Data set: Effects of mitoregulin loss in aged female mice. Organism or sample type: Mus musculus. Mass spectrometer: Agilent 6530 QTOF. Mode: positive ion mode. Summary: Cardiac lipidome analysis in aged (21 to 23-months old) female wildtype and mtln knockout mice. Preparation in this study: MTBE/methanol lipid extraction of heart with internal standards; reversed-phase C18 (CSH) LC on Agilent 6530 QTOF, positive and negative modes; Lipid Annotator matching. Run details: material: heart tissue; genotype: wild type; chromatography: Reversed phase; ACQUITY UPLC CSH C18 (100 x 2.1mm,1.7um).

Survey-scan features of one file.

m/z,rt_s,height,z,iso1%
256.226,246,1.4e4,1,17
272.222,246,5.8e3,-,-
465.314,246,5.5e3,-,-
254.210,246,5.0e3,-,-
505.334,246,2.4e3,-,-
486.449,247,2.8e4,-,-
483.238,247,2.2e3,-,-
572.348,247,2.0e3,-,-
385.278,248,1.9e3,-,-
485.434,249,2.4e4,-,-
326.304,249,5.6e3,-,-
527.476,249,2.9e3,-,-
517.345,249,1.9e3,-,-
221.174,249,2.6e4,-,-
227.189,249,2.6e4,-,-
250.178,249,2.5e4,1,17
211.169,249,2.3e4,1,17
459.415,249,2.2e4,1,31
208.168,249,2.0e4,-,-
270.242,249,1.9e4,-,-
198.184,249,1.8e4,1,18
193.157,249,1.7e4,1,17
209.158,249,1.7e4,-,-
777.654,249,1.6e4,1,46
266.171,249,1.3e4,1,15
175.147,249,1.2e4,1,14
362.302,249,1.2e4,-,-
222.180,249,1.0e4,1,17
191.142,249,9.7e3,-,-
173.131,249,9.7e3,1,19
220.166,249,7.6e3,-,-
181.158,249,7.6e3,-,-
163.147,249,7.2e3,-,-
249.170,249,6.8e3,-,-
368.320,249,6.4e3,-,-
641.862,249,5.9e3,2,70
340.320,249,4.7e3,-,-
234.203,249,3.5e3,-,-
417.369,249,3.3e3,1,34
192.147,249,3.0e3,-,-
210.171,249,2.9e3,-,-
242.175,249,2.8e3,-,-
295.175,249,2.4e3,-,-
147.115,249,2.3e3,-,-
107.084,249,2.3e3,-,-
476.434,249,2.3e3,-,-
776.651,249,2.0e3,-,-
237.151,249,2.0e3,-,-
133.095,249,2.0e3,-,-
433.388,249,1.9e3,-,-
149.132,249,1.9e3,-,-
151.145,249,1.8e3,-,-
489.636,250,1.6e4,3,90
386.326,250,1.0e4,1,25
584.450,250,7.8e3,1,30
294.168,250,4.4e3,-,-
109.100,250,4.0e3,-,-
363.301,250,3.7e3,-,-
1466.891,250,3.4e3,1,87
719.630,250,3.4e3,1,50
350.305,250,2.8e3,-,-
640.144,250,2.2e3,-,-
446.393,250,2.1e3,-,-
800.525,250,2.0e3,-,-
890.547,250,1.9e3,2,89
399.310,251,2.8e4,-,-
377.264,251,5.3e3,-,-
500.430,251,4.2e3,1,49
806.611,251,4.2e3,1,46
157.049,251,3.1e3,-,-
444.376,251,2.6e3,-,-
617.661,251,2.2e3,-,-
730.486,251,2.1e3,-,-
477.644,251,2.1e3,3,93
626.453,251,6.0e3,1,34
363.255,251,3.9e3,-,-
421.194,251,3.6e3,-,-
384.774,251,3.3e3,-,-
214.179,251,2.4e3,-,-
853.188,251,2.0e3,3,89
635.421,252,3.3e3,-,-
556.423,252,2.6e3,-,-
798.579,252,2.0e3,1,53
630.069,253,6.3e3,3,136
944.596,253,3.7e3,2,124
531.275,254,1.9e4,1,38
328.321,254,9.6e3,1,23
618.387,254,5.9e3,1,42
682.768,254,2.7e3,-,-
553.252,254,2.5e3,-,-
385.265,254,2.3e3,-,-
620.400,254,2.2e3,-,-
938.582,254,2.2e3,1,76
334.310,254,1.5e4,1,26
632.388,254,3.7e3,1,38
695.558,254,3.2e3,1,51
348.284,254,2.5e3,-,-
410.399,255,2.2e4,1,27
641.412,255,4.3e3,-,-
654.334,255,3.0e3,-,-
632.713,255,2.4e3,-,-
632.044,255,2.2e3,-,-
641.748,255,2.1e3,-,-
552.402,256,5.1e3,1,30
646.422,256,4.6e3,-,-
646.168,256,3.2e3,2,103
225.208,256,3.1e3,-,-
681.766,256,2.8e3,3,118
961.114,256,2.7e3,2,67
738.461,256,2.0e3,-,-
486.419,256,8.0e3,-,-
437.267,256,6.4e3,-,-
416.337,256,5.5e3,-,-
960.112,256,2.9e3,2,111
481.062,256,2.7e3,-,-
239.219,256,2.0e3,-,-
640.408,257,8.4e3,3,83
480.812,257,2.9e3,2,82
480.561,257,2.5e3,-,-
850.543,258,8.0e3,2,93
682.418,258,5.2e3,-,-
567.366,258,4.7e3,3,83
261.133,258,3.5e3,-,-
389.259,258,3.2e3,-,-
743.449,258,2.7e3,3,108
861.221,258,2.1e3,1,79
561.413,258,2.0e3,-,-
435.308,259,5.0e3,-,-
303.129,259,3.1e3,-,-
517.337,259,3.1e3,-,-
331.160,259,2.9e3,-,-
460.274,259,2.8e3,-,-
239.223,259,2.5e3,-,-
430.358,259,1.9e3,-,-
317.144,259,5.3e3,-,-
454.425,259,4.7e3,-,-
646.922,259,2.2e3,-,-
455.334,260,1.4e4,1,30
450.378,260,3.3e3,-,-
429.242,261,2.3e3,-,-
714.486,261,2.1e3,-,-
322.310,261,8.1e3,1,24
656.434,262,1.8e4,1,48
586.357,262,1.5e4,1,49
670.449,262,8.0e3,1,56
569.333,262,5.3e3,1,46
256.176,262,3.5e3,-,-
421.196,262,2.3e3,-,-
488.303,262,1.8e3,-,-
502.318,263,1.3e4,1,44
284.295,263,9.4e3,-,-
433.243,263,6.5e3,-,-
516.333,263,5.2e3,-,-
635.487,263,3.8e3,-,-
362.302,263,3.4e3,-,-
595.504,263,3.3e3,-,-
382.367,263,2.6e3,-,-
504.341,263,2.3e3,-,-
464.378,263,2.3e3,-,-
404.346,263,2.1e3,-,-
1149.735,263,2.0e3,1,95
433.349,263,2.0e3,-,-
494.326,263,1.9e3,-,-
523.342,263,1.9e3,-,-
738.477,263,1.9e3,-,-
457.288,264,1.6e4,1,32
558.407,264,1.5e4,1,36
544.391,264,1.2e4,1,41
474.313,264,6.6e3,1,34
524.373,264,4.8e3,-,-
809.541,264,3.4e3,1,57
546.360,264,2.8e3,-,-
861.889,264,2.4e3,-,-
525.366,264,2.3e3,-,-
377.272,264,2.1e3,-,-
363.261,264,1.8e3,-,-
140.068,264,1.3e4,-,-
288.290,264,9.2e3,1,24
172.882,264,4.4e3,-,-
854.554,264,4.0e3,1,53
453.169,264,3.9e3,-,-
274.274,264,3.7e3,-,-
861.555,264,3.6e3,1,48
613.386,264,3.0e3,2,63
279.228,264,2.9e3,-,-
496.342,264,2.9e3,1,43
124.091,264,2.8e3,-,-
690.934,264,2.1e3,1,71
437.194,265,1.8e4,1,29
804.838,265,6.8e3,3,131
604.131,265,6.3e3,2,37
604.385,265,5.7e3,1,21
603.881,265,4.6e3,1,36
466.461,265,4.3e3,-,-
422.325,265,3.4e3,-,-
261.139,265,2.9e3,-,-
398.362,265,2.9e3,-,-
420.343,265,2.9e3,-,-
1206.749,265,2.6e3,2,152
242.210,265,2.1e3,-,-
838.557,266,5.7e3,1,50
476.328,266,2.9e3,-,-
334.305,266,2.3e3,-,-
316.319,266,1.4e4,1,24
458.400,266,4.0e3,-,-
447.308,266,2.7e3,-,-
141.163,266,2.2e3,-,-
111.117,267,2.7e4,1,9
125.132,267,2.3e4,1,9
139.148,267,1.9e4,1,11
153.163,267,1.8e4,1,12
167.179,267,1.8e4,1,14
181.195,267,1.6e4,1,15
641.596,267,1.6e4,1,45
666.640,267,1.6e4,1,49
195.210,267,1.5e4,1,16
363.344,267,1.1e4,1,29
209.226,267,1.1e4,1,16
625.623,267,1.0e4,1,42
223.242,267,5.8e3,-,-
183.210,267,5.2e3,-,-
113.130,267,4.5e3,-,-
395.292,267,3.0e3,-,-
444.439,267,3.0e3,-,-
169.194,267,2.8e3,-,-
197.226,267,2.5e3,-,-
672.647,267,2.4e3,1,51
155.179,267,2.4e3,-,-
127.147,267,2.2e3,-,-
691.436,267,2.1e3,2,72
689.623,267,1.9e3,-,-
355.320,268,8.4e3,-,-
295.299,268,6.7e3,1,25
394.365,268,3.7e3,1,34
327.336,268,3.5e3,-,-
442.423,268,2.8e3,-,-
416.351,268,2.7e3,-,-
402.392,268,2.6e3,-,-
100.112,268,2.6e3,-,-
377.300,268,2.6e3,-,-
426.391,268,2.5e3,-,-
805.489,269,6.9e3,-,-
402.739,269,5.7e3,2,43
403.738,269,4.3e3,-,-
348.325,269,2.9e3,-,-
804.470,270,1.1e4,-,-
806.470,270,9.3e3,1,40
628.194,270,8.9e3,1,58
476.323,271,3.0e3,-,-
783.460,271,2.7e3,2,84
489.313,271,2.3e3,-,-
468.439,271,1.9e3,-,-
690.602,271,3.7e3,-,-
458.404,271,3.3e3,-,-
480.387,271,3.1e3,-,-
239.149,272,1.1e4,-,-
449.289,272,2.2e3,-,-
795.508,272,2.2e3,-,-
381.298,273,2.9e4,1,26
359.315,273,2.2e4,1,27
376.341,273,1.6e4,1,26
365.324,273,5.6e3,1,28
450.429,273,3.8e3,-,-
742.632,273,3.3e3,-,-
341.306,273,3.2e3,-,-
882.575,273,3.1e3,1,55
747.589,273,2.7e3,1,58
397.277,273,2.3e3,-,-
723.632,273,2.3e3,-,-
846.561,273,1.9e3,1,61
436.340,273,2.3e4,1,26
256.226,273,1.8e4,1,16
501.462,273,5.8e3,1,38
254.211,273,5.2e3,-,-
283.176,273,3.9e3,1,31
442.389,274,6.4e3,1,30
131.034,274,5.0e3,-,-
243.164,274,5.0e3,-,-
113.023,274,3.3e3,-,-
578.385,274,3.2e3,-,-
515.476,274,3.2e3,-,-
456.403,274,3.0e3,-,-
564.426,274,2.4e3,-,-
717.213,274,2.0e3,-,-
377.267,275,1.1e4,1,25
356.345,275,2.4e3,-,-
875.540,276,1.3e4,2,96
584.030,276,1.2e4,3,104
645.629,276,4.6e3,-,-
438.274,276,3.3e3,2,58
724.460,276,2.8e3,3,102
342.331,276,2.4e3,-,-
438.526,276,2.0e3,2,85
515.328,276,1.8e3,-,-
671.645,276,1.6e4,1,47
319.300,276,3.2e3,-,-
767.612,277,5.1e3,1,51
408.382,277,3.6e3,-,-
261.138,277,2.9e3,-,-
476.326,277,2.5e3,-,-
525.903,277,2.2e3,-,-
384.314,278,3.4e3,-,-
384.784,278,2.7e3,-,-
556.457,278,2.0e3,1,52
225.132,280,2.4e3,-,-
721.358,281,1.2e4,1,52
772.464,281,1.0e4,1,62
744.432,281,6.0e3,-,-
245.175,281,5.0e3,-,-
565.303,281,4.6e3,1,41
798.483,281,4.5e3,1,66
133.050,281,3.4e3,-,-
737.330,281,3.0e3,1,50
598.466,281,2.5e3,-,-
699.378,281,1.9e3,-,-
395.256,282,4.9e3,1,23
444.404,282,4.0e3,1,36
115.039,282,3.4e3,-,-
735.570,282,2.4e3,-,-
734.807,282,2.2e3,3,111
436.340,283,1.6e4,1,27
256.226,283,1.4e4,1,20
501.463,283,8.3e3,1,35
272.222,283,6.0e3,-,-
769.560,283,5.4e3,1,49
254.211,283,4.7e3,-,-
113.132,283,4.7e3,-,-
452.312,283,3.0e3,1,37
278.209,283,2.2e3,-,-
492.405,283,2.1e4,1,36
149.023,283,1.0e4,-,-
429.241,283,9.9e3,1,34
803.538,283,8.1e3,1,50
279.160,283,4.4e3,1,23
466.462,283,4.0e3,1,32
397.291,283,2.6e3,-,-
361.267,283,1.9e3,-,-
756.504,284,4.9e3,1,49
490.394,284,3.4e3,-,-
674.926,284,3.2e3,2,55
578.377,284,2.9e3,-,-
464.374,284,2.8e3,-,-
514.483,285,1.8e4,1,50
293.320,285,2.0e3,-,-
675.178,286,3.1e3,-,-
476.321,286,2.8e3,-,-
472.436,286,1.5e4,1,35
340.286,286,1.1e4,2,48
679.561,286,7.9e3,1,45
338.341,286,7.0e3,1,26
784.577,286,3.3e3,1,27
408.382,286,3.3e3,-,-
526.369,286,2.7e3,-,-
555.508,286,2.2e3,-,-
527.398,286,1.9e3,-,-
458.420,287,2.4e4,1,34
388.342,287,2.1e4,1,25
698.340,287,1.0e4,1,45
409.272,287,8.4e3,-,-
434.320,287,6.9e3,2,54
763.606,287,6.0e3,1,49
416.373,287,4.4e3,-,-
768.421,287,3.9e3,1,54
259.190,287,3.7e3,-,-
430.371,287,2.5e3,-,-
377.323,287,2.3e3,-,-
129.055,287,2.2e3,-,-
867.625,288,4.9e3,1,53
324.326,288,8.3e3,1,20
368.425,289,4.0e3,-,-
354.337,290,5.4e3,1,31
225.209,290,3.5e3,-,-
665.546,290,3.1e3,1,45
593.403,291,2.4e3,1,38
588.444,291,2.3e3,1,34
427.283,291,1.9e3,-,-
728.495,292,3.2e3,-,-
570.446,292,2.1e3,1,56
240.151,292,1.8e3,-,-
767.615,293,1.1e4,1,53
384.314,293,8.3e3,-,-
489.874,293,2.0e3,-,-
643.293,295,2.8e4,1,36
826.583,295,1.6e4,1,57
621.312,295,8.9e3,1,38
840.597,295,7.7e3,1,49
684.469,295,4.2e3,1,41
761.462,295,4.1e3,-,-
526.389,295,3.3e3,1,43
666.369,295,3.0e3,1,34
795.575,295,2.5e3,1,78
812.564,295,2.4e3,1,61
736.449,295,2.0e3,1,48
659.266,295,5.4e3,1,38
720.427,295,1.9e3,-,-
261.133,296,4.1e3,-,-
422.399,296,3.1e3,-,-
405.295,297,2.6e3,-,-
545.330,298,5.1e3,2,53
473.318,298,4.7e3,1,39
